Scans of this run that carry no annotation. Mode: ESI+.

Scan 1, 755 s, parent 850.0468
(183.9546, 67), (243.9376, 62), (248.9149, 96), (328.9747, 52), (338.1148, 52), (388.1011, 57), (425.4187, 52), (449.9598, 93), (451.9509, 96), (543.9657, 95), (563.9794, 91), (575.7346, 57), (663.3314, 55), (675.9775, 161), (808.0004, 1000), (808.9981, 245), (809.4069, 55), (850.0447, 251)

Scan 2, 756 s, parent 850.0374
(175.9857, 65), (230.9284, 42), (234.9613, 100), (245.9382, 64), (408.9144, 50), (431.9587, 39), (478.7448, 54), (507.7744, 47), (523.9771, 48), (543.7722, 42), (560.7679, 51), (563.9659, 135), (675.9811, 188), (693.9850, 50), (808.0037, 1000), (809.0034, 202), (809.9651, 53), (850.0448, 347)

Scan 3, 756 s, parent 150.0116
(84.9616, 114), (90.9036, 75), (95.0492, 98), (105.0331, 1000), (122.0164, 95), (135.1021, 260), (146.0323, 79), (150.0127, 181)

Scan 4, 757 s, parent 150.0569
(88.0169, 182), (89.0577, 261), (96.0507, 125), (99.0007, 125), (105.0343, 1000), (106.0307, 125), (120.0769, 205), (122.0174, 125), (124.0222, 148), (128.0214, 131), (132.0080, 176), (134.0947, 108), (135.1034, 523)

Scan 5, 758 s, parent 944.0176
(272.8544, 458), (284.9724, 667), (337.0672, 521), (358.8568, 604), (365.1208, 458), (374.8186, 583), (458.8606, 625), (481.3906, 583), (539.5123, 708), (680.8806, 792), (749.8430, 854), (782.8785, 542), (800.8254, 646), (801.6526, 500), (902.0381, 500), (907.9092, 521), (922.0096, 1000), (940.9651, 521)

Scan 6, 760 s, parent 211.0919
(95.0486, 50), (105.0330, 227), (106.0313, 70), (109.0983, 75), (125.9858, 50), (131.0604, 50), (140.9555, 67), (144.9946, 52), (149.0599, 1000), (150.0615, 162), (153.0887, 47), (170.0388, 52), (180.0765, 72), (186.1274, 75), (186.9726, 65), (193.1058, 72), (193.1269, 77), (204.9747, 77)

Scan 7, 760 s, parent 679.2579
(185.9552, 64), (304.3040, 79), (337.1056, 393), (338.0370, 81), (338.1067, 246), (339.1229, 98), (362.2927, 69), (363.7426, 74), (365.1369, 1000), (366.1379, 302), (386.8835, 61), (387.3304, 66), (425.3495, 84), (558.9890, 74), (568.4902, 66), (606.3767, 79), (638.1119, 96), (645.9831, 71)

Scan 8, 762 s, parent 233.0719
(100.9897, 323), (105.0307, 1000), (129.0738, 294), (130.9754, 323), (149.9781, 265), (181.0391, 397), (186.9219, 383), (191.9361, 353), (201.1280, 294), (208.9602, 265), (211.0304, 280)

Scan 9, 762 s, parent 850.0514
(173.1929, 44), (225.9364, 47), (232.9231, 46), (267.0536, 44), (276.9712, 38), (298.9143, 39), (319.9285, 103), (380.0115, 47), (388.9705, 43), (408.9823, 39), (451.9506, 80), (535.8788, 41), (583.9694, 85), (675.9866, 103), (808.0043, 1000), (808.9965, 114), (809.0510, 71), (850.0522, 270)

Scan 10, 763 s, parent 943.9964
(267.1587, 93), (337.1038, 83), (338.1039, 76), (377.4079, 100), (422.7775, 93), (434.9775, 93), (454.0378, 106), (470.7225, 76), (501.8524, 96), (511.5899, 100), (556.7370, 86), (602.0172, 93), (637.7652, 96), (657.3583, 93), (723.6853, 76), (745.3173, 86), (823.1818, 83), (943.9913, 1000)

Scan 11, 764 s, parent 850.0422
(245.9378, 59), (246.9245, 48), (252.1484, 75), (283.9686, 43), (451.9443, 46), (453.9586, 45), (563.9672, 52), (649.9020, 54), (655.9820, 45), (676.0186, 46), (693.9762, 68), (790.9695, 73), (807.7407, 59), (807.9990, 1000), (809.0046, 145), (809.1667, 46), (809.9986, 65), (850.0499, 226)

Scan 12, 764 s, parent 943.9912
(167.0306, 71), (261.1070, 104), (339.2177, 55), (405.0153, 68), (442.9843, 110), (449.7966, 71), (450.4545, 68), (483.0099, 58), (507.4866, 96), (595.8761, 110), (602.7767, 60), (691.1104, 58), (789.3272, 60), (831.1500, 60), (863.1389, 58), (866.4022, 79), (901.9958, 63), (943.9875, 1000)

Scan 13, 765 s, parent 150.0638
(79.0531, 119), (88.0006, 92), (100.0007, 156), (105.0330, 1000), (106.0393, 96), (118.0353, 147), (125.0950, 161), (134.0971, 298), (135.1054, 248), (150.0636, 964)

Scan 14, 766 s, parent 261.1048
(132.9614, 91), (163.0253, 84), (189.0351, 64), (196.9852, 105), (197.0023, 105), (200.9189, 64), (218.1751, 98), (219.9908, 139), (224.9234, 84), (230.9927, 68), (254.0861, 54), (261.1059, 1000)

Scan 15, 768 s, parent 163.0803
(105.0342, 1000), (132.9682, 365), (136.9587, 258), (138.9885, 204), (141.9468, 312), (158.9569, 226)

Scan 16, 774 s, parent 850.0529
(256.9205, 50), (256.9596, 73), (297.9192, 53), (460.9969, 46), (471.9442, 48), (535.1151, 51), (543.9577, 67), (552.0264, 46), (563.9666, 83), (655.9737, 62), (675.9301, 55), (675.9756, 127), (694.0010, 58), (695.9879, 50), (750.7972, 48), (807.9988, 1000), (808.9992, 340), (810.0250, 58)

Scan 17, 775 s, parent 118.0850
(96.0195, 49), (114.9540, 104), (118.0836, 1000)

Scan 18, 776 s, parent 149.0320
(105.0325, 1000), (105.0685, 98), (130.0013, 152), (135.1047, 179)

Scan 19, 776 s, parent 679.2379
(222.8030, 47), (240.9114, 38), (268.2215, 73), (337.1033, 513), (337.1525, 57), (338.0369, 45), (338.1105, 109), (349.0549, 40), (365.0848, 58), (365.1370, 1000), (366.1394, 219), (392.1065, 45), (415.1035, 55), (434.7556, 40), (586.3463, 38), (597.9395, 38), (601.4700, 37), (638.6347, 37)

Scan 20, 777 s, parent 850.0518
(212.9159, 37), (246.9207, 63), (250.8732, 39), (291.9361, 40), (372.0525, 46), (431.9536, 66), (451.9478, 90), (543.9634, 63), (584.9221, 40), (675.9833, 69), (693.9970, 60), (716.4714, 49), (747.3574, 46), (802.3177, 46), (808.0046, 1000), (808.9958, 157), (810.0179, 57), (850.0432, 169)

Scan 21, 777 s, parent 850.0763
(231.0602, 54), (245.9462, 61), (264.9350, 43), (319.9402, 67), (359.9554, 69), (407.1442, 41), (432.9390, 41), (523.9338, 46), (563.9728, 41), (583.9774, 61), (586.8094, 48), (635.3748, 41), (675.9832, 104), (712.0119, 54), (774.8989, 49), (808.0041, 1000), (808.9169, 72), (809.0037, 234)

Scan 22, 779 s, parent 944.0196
(197.0106, 510), (241.9537, 451), (334.9916, 451), (338.1706, 372), (348.9032, 568), (462.7952, 431), (482.0938, 470), (508.5020, 431), (513.9715, 804), (532.9096, 568), (574.7801, 412), (678.0275, 686), (719.6169, 470), (751.9671, 529), (763.6619, 686), (805.4289, 549), (820.7822, 510), (887.8646, 1000)

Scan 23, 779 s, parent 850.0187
(175.9813, 35), (182.9666, 36), (195.9510, 35), (236.9609, 62), (245.9420, 64), (317.9385, 47), (404.8071, 38), (451.9552, 39), (452.8773, 39), (452.9492, 44), (572.0257, 50), (669.3070, 35), (675.9913, 45), (693.9863, 35), (714.5705, 36), (807.8213, 56), (808.0008, 1000), (809.0066, 157)

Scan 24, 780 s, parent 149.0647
(77.0413, 104), (88.0401, 100), (95.0472, 91), (103.9520, 77), (105.0351, 1000), (107.0854, 113), (122.0974, 100), (131.9982, 72), (134.0949, 100), (135.1003, 190)

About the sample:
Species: Homo sapiens
Acquired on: maXis
Material: feces
Project: Danone fermentation study
Keywords: fecal, fermentation, fermented foods
